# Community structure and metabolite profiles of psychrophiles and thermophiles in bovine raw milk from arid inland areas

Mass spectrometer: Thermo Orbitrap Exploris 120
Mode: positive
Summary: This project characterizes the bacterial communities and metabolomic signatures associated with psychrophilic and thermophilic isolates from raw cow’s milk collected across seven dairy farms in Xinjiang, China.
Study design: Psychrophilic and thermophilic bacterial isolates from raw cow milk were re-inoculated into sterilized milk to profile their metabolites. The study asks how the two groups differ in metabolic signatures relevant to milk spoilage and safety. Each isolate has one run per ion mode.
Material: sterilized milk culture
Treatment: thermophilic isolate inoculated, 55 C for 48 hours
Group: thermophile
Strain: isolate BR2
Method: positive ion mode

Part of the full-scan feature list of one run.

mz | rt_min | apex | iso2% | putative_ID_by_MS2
883.360 | 6.58 | 5.7e5 | - |
878.404 | 6.58 | 5.5e5 | - |
295.228 | 6.59 | 8.4e5 | - | C18H31O3+
365.137 | 6.62 | 4.9e6 | 3 |
163.076 | 6.62 | 1.1e6 | - | C10H11O2+
414.359 | 6.63 | 8.3e5 | - | C24H48NO4+
346.312 | 6.65 | 7.4e5 | - |
110.020 | 6.65 | 5.9e6 | - |
368.426 | 6.66 | 7.3e5 | - |
969.397 | 6.67 | 6.1e5 | - |
110.020 | 6.68 | 6.7e6 | - |
219.175 | 6.68 | 1.3e6 | - | C15H23O+
554.444 | 6.68 | 8.7e5 | 18 | C32H60NO6+
310.311 | 6.69 | 3.6e6 | - |
457.288 | 6.69 | 1.3e6 | - |
479.270 | 6.69 | 8.1e5 | - |
568.459 | 6.69 | 3.2e6 | 12 | C33H62NO6+
927.714 | 6.70 | 2.3e6 | - |
266.249 | 6.70 | 6.9e5 | - |
361.223 | 6.72 | 1.0e7 | 4 | Tributyl citrate, C18H32O7 [M+H]+
259.155 | 6.72 | 1.8e6 | - | C13H23O5+
743.421 | 6.72 | 8.9e5 | - |
185.081 | 6.72 | 5.7e5 | - |
383.205 | 6.73 | 3.1e7 | 3 |
110.020 | 6.73 | 7.9e6 | - |
406.281 | 6.73 | 3.2e6 | 4 | C20H40NO7+
378.250 | 6.73 | 2.1e6 | - |
312.364 | 6.73 | 1.8e6 | - | C21H46N+
926.711 | 6.74 | 3.6e6 | - |
149.024 | 6.74 | 2.4e6 | - |
928.718 | 6.74 | 7.6e5 | - |
573.489 | 6.77 | 1.5e6 | - |
672.470 | 6.77 | 1.1e6 | - |
599.505 | 6.77 | 9.7e5 | - |
451.799 | 6.77 | 5.3e5 | - |
279.160 | 6.77 | 3.5e7 | 2 |
306.120 | 6.77 | 2.3e6 | - |
149.024 | 6.78 | 2.8e7 | - |
205.087 | 6.78 | 1.5e7 | - |
208.070 | 6.78 | 2.4e6 | - |
